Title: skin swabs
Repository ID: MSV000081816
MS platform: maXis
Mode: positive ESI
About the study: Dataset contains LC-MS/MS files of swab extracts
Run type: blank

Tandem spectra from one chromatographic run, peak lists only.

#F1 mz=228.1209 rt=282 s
strong (>30%): 228.117 116.945
medium (5-30%): 210.976 169.897 147.954 118.004 112.050

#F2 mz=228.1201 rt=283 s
strong (>30%): 228.121
medium (5-30%): 163.939

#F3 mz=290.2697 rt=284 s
strong (>30%): 290.273
medium (5-30%): 247.123 242.252 242.224 228.905 217.200

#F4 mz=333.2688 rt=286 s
strong (>30%): 298.254 297.239 279.236 195.138 131.087
medium (5-30%): 316.153 298.067 280.235 261.183 242.868

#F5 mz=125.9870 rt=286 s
strong (>30%): 84.959

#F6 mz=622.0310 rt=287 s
strong (>30%): 622.031
medium (5-30%): 539.997 349.957
weak (<5%): 568.411 274.950 271.962 228.925 228.117 204.968 191.963

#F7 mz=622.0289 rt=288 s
strong (>30%): 622.028
medium (5-30%): 540.008 477.988 396.941 188.962
weak (<5%): 475.977 287.943 252.935 239.137 210.755

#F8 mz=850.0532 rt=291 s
strong (>30%): 808.007
medium (5-30%): 850.056 809.038 725.776 512.783 436.677 348.976 229.932 227.924 173.998

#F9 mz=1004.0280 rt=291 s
strong (>30%): 943.990
medium (5-30%): 962.085 944.997 944.059 866.437 767.485 562.891 288.838 228.111 214.879

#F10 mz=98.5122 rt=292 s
strong (>30%): 98.511
medium (5-30%): 98.825
weak (<5%): 98.937

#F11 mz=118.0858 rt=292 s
strong (>30%): 118.088
medium (5-30%): 105.520 97.934

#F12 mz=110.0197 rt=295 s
strong (>30%): 99.016 91.103 83.053

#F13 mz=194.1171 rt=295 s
strong (>30%): 194.118
medium (5-30%): 180.209 173.018 152.946 135.040
weak (<5%): 182.921

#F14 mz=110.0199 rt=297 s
strong (>30%): 110.017 99.013
medium (5-30%): 95.953

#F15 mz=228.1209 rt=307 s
strong (>30%): 228.120
medium (5-30%): 169.049 114.974 107.084

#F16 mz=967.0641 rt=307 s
strong (>30%): 922.010
medium (5-30%): 963.372 924.087 923.012 790.305 789.995 677.987 297.119 228.125 215.902

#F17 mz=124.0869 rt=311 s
strong (>30%): 124.088
medium (5-30%): 113.963 101.528

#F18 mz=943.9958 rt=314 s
strong (>30%): 943.992
medium (5-30%): 940.595 900.413 883.525 840.823 833.394 739.098 622.785 450.184 212.844

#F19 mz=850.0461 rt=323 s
strong (>30%): 850.058 808.006
medium (5-30%): 828.814 647.760 515.050 359.994 262.093 238.154 228.136 216.138

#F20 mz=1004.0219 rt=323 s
strong (>30%): 943.981 772.033 357.181
medium (5-30%): 986.391 899.944 746.775 647.018 595.784 446.123 228.122

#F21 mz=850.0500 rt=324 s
strong (>30%): 850.062 808.008 675.979
medium (5-30%): 808.196 676.983 637.923 601.070 523.940 243.145 212.911

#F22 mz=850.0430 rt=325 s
strong (>30%): 850.051 808.007
medium (5-30%): 808.083 787.991 712.818 348.970 339.943 250.910 229.929 175.985

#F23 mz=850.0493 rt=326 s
strong (>30%): 850.053 807.999
medium (5-30%): 836.417 809.010 804.950 515.954 439.230 228.929 228.130 189.040

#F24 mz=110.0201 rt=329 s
strong (>30%): 110.020
medium (5-30%): 99.070 98.015 87.004 85.948

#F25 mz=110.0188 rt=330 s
strong (>30%): 110.020 96.011
medium (5-30%): 108.016 78.001

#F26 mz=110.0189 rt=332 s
strong (>30%): 110.019 99.010 87.002
medium (5-30%): 99.059 90.005

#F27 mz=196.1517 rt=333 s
strong (>30%): 196.151 173.136 155.127
medium (5-30%): 167.066 153.962 147.022 124.040 113.939 91.070 91.059

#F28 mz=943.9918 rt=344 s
strong (>30%): 891.833 879.806 682.900 577.072 416.211 415.184 403.885 336.728 309.148 140.064

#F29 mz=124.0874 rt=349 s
strong (>30%): 124.087
medium (5-30%): 124.039 123.045
weak (<5%): 123.090

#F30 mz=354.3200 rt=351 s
strong (>30%): 354.318 332.306 331.307 318.017 310.349 127.085
medium (5-30%): 295.130 183.826 113.078 97.097

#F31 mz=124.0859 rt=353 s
strong (>30%): 124.089 124.038

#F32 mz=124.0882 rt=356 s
strong (>30%): 124.087 124.044

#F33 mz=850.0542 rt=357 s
strong (>30%): 850.058 809.000 807.996
medium (5-30%): 808.059 675.982 544.955 449.210 298.186 285.019 228.127

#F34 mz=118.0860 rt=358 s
strong (>30%): 118.086
medium (5-30%): 112.966 76.920

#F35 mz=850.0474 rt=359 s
strong (>30%): 807.999
medium (5-30%): 850.058 809.011 637.987 596.027 563.969 523.957 487.082 455.842 314.869

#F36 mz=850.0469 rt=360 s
strong (>30%): 808.007
medium (5-30%): 850.043 709.440 567.018 563.003 357.951 264.018 252.153 231.901 177.048

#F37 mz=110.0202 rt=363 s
strong (>30%): 110.017 99.953 90.005 88.004 87.002 86.005

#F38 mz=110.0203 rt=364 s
strong (>30%): 110.021
medium (5-30%): 102.032 99.952 99.015 89.007

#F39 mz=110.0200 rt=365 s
strong (>30%): 110.018 100.012 99.015 87.005
medium (5-30%): 99.946 82.994

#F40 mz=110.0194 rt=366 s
strong (>30%): 96.006 87.006 82.986

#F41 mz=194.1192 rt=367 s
strong (>30%): 148.081 136.084 134.883 107.965

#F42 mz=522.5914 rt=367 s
strong (>30%): 522.596
medium (5-30%): 440.761 417.388 403.697 390.064 314.045 281.959 258.073 188.988 80.946

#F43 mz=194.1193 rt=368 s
strong (>30%): 194.119
medium (5-30%): 177.057 170.969 135.045 82.024

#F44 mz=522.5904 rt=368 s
strong (>30%): 522.597
medium (5-30%): 488.138 486.918 476.959 408.138 373.987 354.242 348.947 210.102 199.034

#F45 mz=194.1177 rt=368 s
strong (>30%): 194.114 134.964
medium (5-30%): 159.014 153.938 153.076 137.027 135.042 124.046 83.086

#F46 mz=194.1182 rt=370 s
strong (>30%): 194.116 169.949 141.124 135.924 135.050

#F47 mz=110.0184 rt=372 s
strong (>30%): 98.511
medium (5-30%): 108.516 99.511 99.010 90.507 89.506 87.005

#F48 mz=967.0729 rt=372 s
strong (>30%): 922.998 922.008
medium (5-30%): 924.036 789.984 749.832 744.723 677.978 340.926 321.921 228.116

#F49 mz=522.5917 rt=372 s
strong (>30%): 522.591
medium (5-30%): 507.416 481.831 477.090 383.267 313.933 270.306 269.832 207.881
weak (<5%): 298.163

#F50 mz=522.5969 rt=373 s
strong (>30%): 522.600
medium (5-30%): 506.437 439.182 393.297 350.046 321.921 303.042 270.322 248.025 228.122

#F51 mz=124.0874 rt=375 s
strong (>30%): 124.087
medium (5-30%): 115.963

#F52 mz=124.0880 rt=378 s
strong (>30%): 124.087
medium (5-30%): 124.349
weak (<5%): 124.505 124.235

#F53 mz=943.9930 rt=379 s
strong (>30%): 943.993
medium (5-30%): 902.991 858.696 854.754 827.672 680.839 637.403 405.027 228.115 80.949

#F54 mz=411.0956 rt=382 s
strong (>30%): 411.096 228.114
medium (5-30%): 408.976 347.884 335.788 334.197 331.213 280.066 226.107 123.039

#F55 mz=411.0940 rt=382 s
strong (>30%): 411.093
medium (5-30%): 371.158 354.286 327.224 325.922 285.822 262.937 234.013
weak (<5%): 342.195 284.039

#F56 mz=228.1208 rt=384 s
strong (>30%): 228.119
medium (5-30%): 211.129 188.080 162.973 144.986 141.091 139.113 114.962 111.126 97.058

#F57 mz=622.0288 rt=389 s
strong (>30%): 622.029
medium (5-30%): 540.005 455.981 394.960 351.972 336.946 312.928 286.956 281.019 267.952

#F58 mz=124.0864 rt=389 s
strong (>30%): 124.089
medium (5-30%): 113.964

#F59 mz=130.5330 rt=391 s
strong (>30%): 115.971 111.022 98.986
medium (5-30%): 108.015

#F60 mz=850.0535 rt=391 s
strong (>30%): 808.017
medium (5-30%): 809.001 676.024 596.546 506.782 501.998 469.898 248.919 228.120 140.904

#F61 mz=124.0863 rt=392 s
strong (>30%): 124.088
medium (5-30%): 107.060

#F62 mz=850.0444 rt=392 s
strong (>30%): 850.043 808.007
medium (5-30%): 846.932 656.792 601.031 484.937 450.909 359.943 216.952 208.092

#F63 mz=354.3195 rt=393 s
strong (>30%): 354.317 332.309 331.305 228.124
medium (5-30%): 331.337 315.143 255.303 101.045 93.034 79.021

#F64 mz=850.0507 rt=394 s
strong (>30%): 850.051 809.012 808.004 675.973 228.117
medium (5-30%): 810.001 543.964 451.938 344.943 96.075

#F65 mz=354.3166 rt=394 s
strong (>30%): 354.315 331.301
medium (5-30%): 352.368 352.349 317.169 314.310 313.289 147.084 141.110 113.079

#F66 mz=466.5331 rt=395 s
strong (>30%): 466.531
medium (5-30%): 464.522 463.234 452.362 431.074 405.064 401.128 361.038 299.166 216.982

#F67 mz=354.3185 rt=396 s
strong (>30%): 354.318 331.304
medium (5-30%): 332.863 332.303 297.224 295.285 225.841 210.816 191.043 119.035

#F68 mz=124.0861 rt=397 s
strong (>30%): 124.088

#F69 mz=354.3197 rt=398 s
strong (>30%): 354.320 331.303 313.291 295.279 95.038
medium (5-30%): 348.906 228.115 177.144 131.090 118.032

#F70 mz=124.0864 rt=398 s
strong (>30%): 124.086
medium (5-30%): 116.942

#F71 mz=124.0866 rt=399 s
strong (>30%): 124.086
medium (5-30%): 116.973

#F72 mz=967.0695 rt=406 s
strong (>30%): 922.010
medium (5-30%): 921.768 838.656 789.991 621.863 477.888 451.884 337.775 308.748 228.121

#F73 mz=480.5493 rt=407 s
strong (>30%): 480.545
medium (5-30%): 458.093 446.117 443.201 441.185 415.780 405.163 313.121 283.175 230.128

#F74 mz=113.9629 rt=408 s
strong (>30%): 113.963 102.956 86.059

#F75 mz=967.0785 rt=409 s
strong (>30%): 922.002
medium (5-30%): 923.058 923.011 559.705 545.961 456.937 274.213 212.995 159.996 80.951

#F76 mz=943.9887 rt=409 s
strong (>30%): 943.999
medium (5-30%): 859.030 705.743 702.660 612.587 589.014 498.817 489.818 383.762 220.098

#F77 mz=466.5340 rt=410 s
strong (>30%): 466.531
medium (5-30%): 464.520 365.806 340.023 314.017 309.202 298.343 278.067 263.922 228.118

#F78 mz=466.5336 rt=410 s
strong (>30%): 466.536
medium (5-30%): 464.529 439.845 438.812 431.315 315.799 298.342 226.104 204.051 139.141

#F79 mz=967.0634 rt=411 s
strong (>30%): 923.010 922.008
medium (5-30%): 789.973 783.164 740.352 647.012 588.978 331.204 228.121 227.933

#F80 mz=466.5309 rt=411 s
strong (>30%): 466.536
medium (5-30%): 464.520 448.286 434.875 405.747 401.230 263.041 228.125 198.860 145.121

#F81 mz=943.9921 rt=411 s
strong (>30%): 943.995
medium (5-30%): 888.055 770.732 673.572 665.730 584.849 564.291 554.613 484.813 228.121

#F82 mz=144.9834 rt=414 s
strong (>30%): 144.981
medium (5-30%): 131.960 121.964
weak (<5%): 129.968

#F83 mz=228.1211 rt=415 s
strong (>30%): 226.082 185.150

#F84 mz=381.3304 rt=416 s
strong (>30%): 364.315 346.959 153.065

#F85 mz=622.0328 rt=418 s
strong (>30%): 622.030
medium (5-30%): 620.447 440.934 414.980 351.964 328.092 274.941 270.915 229.921 228.908

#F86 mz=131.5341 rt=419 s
strong (>30%): 113.057 112.017 111.012
medium (5-30%): 113.959

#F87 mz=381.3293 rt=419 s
strong (>30%): 381.326
medium (5-30%): 364.310 341.144 292.128 239.164 208.818 207.147 198.861 138.916 127.093

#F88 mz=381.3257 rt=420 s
strong (>30%): 381.330
medium (5-30%): 379.248 342.159 210.899 178.916 116.958 80.947

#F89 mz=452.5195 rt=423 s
strong (>30%): 452.519
medium (5-30%): 450.306 434.020 336.777 311.114 298.902 288.969 240.102 228.128 196.083

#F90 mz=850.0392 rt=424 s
strong (>30%): 808.002
medium (5-30%): 850.049 809.005 675.977 655.981 503.959 450.173 340.799 320.932 279.954

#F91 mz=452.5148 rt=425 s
strong (>30%): 452.513
medium (5-30%): 435.924 410.730 349.751 301.944 298.347 284.046 216.885

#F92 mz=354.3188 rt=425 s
strong (>30%): 354.319 331.306
medium (5-30%): 345.898 337.306 332.317 228.118 129.071 111.063 99.062 77.004

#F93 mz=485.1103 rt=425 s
strong (>30%): 485.112
medium (5-30%): 439.806 425.668 324.075 311.060 301.059 284.116 264.107 225.042 209.034

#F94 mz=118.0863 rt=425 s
strong (>30%): 118.086
medium (5-30%): 112.980

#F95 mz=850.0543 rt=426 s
strong (>30%): 808.000
medium (5-30%): 815.726 781.087 696.055 669.644 624.829 451.954 411.986 329.084 245.937

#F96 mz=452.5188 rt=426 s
strong (>30%): 452.516
medium (5-30%): 437.351 423.252 393.167 307.808 298.348 285.329 125.030
weak (<5%): 351.363

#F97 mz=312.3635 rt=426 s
strong (>30%): 312.363
medium (5-30%): 299.052 228.125 207.205 163.160 163.000 141.160 111.117
weak (<5%): 155.935 127.158

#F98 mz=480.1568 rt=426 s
strong (>30%): 371.113 356.081 348.114 282.057 281.046 225.040 223.064 207.038 187.093 118.970

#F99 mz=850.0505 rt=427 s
strong (>30%): 809.013 807.998
medium (5-30%): 675.978 604.984 598.083 481.229 424.180 334.001 296.980 232.926

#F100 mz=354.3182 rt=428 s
strong (>30%): 354.317 331.303
medium (5-30%): 338.341 333.299 332.306 321.326 313.291 271.261 147.088 130.068
